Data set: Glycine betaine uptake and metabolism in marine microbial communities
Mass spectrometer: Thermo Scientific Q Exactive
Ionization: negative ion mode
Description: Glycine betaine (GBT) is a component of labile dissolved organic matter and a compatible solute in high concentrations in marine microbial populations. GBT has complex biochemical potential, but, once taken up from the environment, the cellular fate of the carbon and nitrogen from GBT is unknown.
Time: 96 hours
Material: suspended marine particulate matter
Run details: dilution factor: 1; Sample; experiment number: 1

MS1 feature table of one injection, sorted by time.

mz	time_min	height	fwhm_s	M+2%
224.959	9.75	1.8e5	5	-
226.969	9.75	1.6e5	5	-
162.842	9.75	1.6e5	6	-
92.959	9.75	1.1e5	9	-
150.886	9.75	8.2e4	4	-
155.910	9.77	7.4e5	6	-
60.967	9.77	4.7e5	4	-
211.976	9.77	3.6e5	7	-
289.070	9.77	3.0e5	5	-
215.033	9.77	2.3e5	4	-
132.899	9.77	1.5e5	9	-
344.979	9.77	1.4e5	81	-
213.973	9.77	1.4e5	6	-
137.891	9.77	1.4e5	8	-
180.066	9.77	1.3e5	12	-
159.905	9.77	1.1e5	7	-
61.001	9.78	7.4e5	14	-
169.833	9.78	6.1e5	6	-
60.870	9.78	5.0e5	8	-
135.894	9.78	3.4e5	9	-
112.998	9.78	3.0e5	70	-
171.831	9.78	2.8e5	5	-
256.060	9.78	1.2e5	8	-
60.983	9.80	7.7e5	8	-
167.836	9.80	5.4e5	7	-
91.029	9.82	6.6e5	7	-
145.051	9.82	6.0e5	6	-
120.056	9.82	3.9e5	8	-
105.045	9.82	3.7e5	6	-
148.051	9.82	3.1e5	7	-
68.013	9.82	3.1e5	10	-
150.066	9.82	3.0e5	13	-
118.040	9.82	3.0e5	11	-
157.051	9.82	2.9e5	10	-
133.051	9.82	2.8e5	8	-
107.024	9.82	2.3e5	30	-
175.062	9.82	2.2e5	11	-
111.055	9.82	2.0e5	5	-
162.067	9.82	1.9e5	10	-
110.035	9.82	1.9e5	10	-
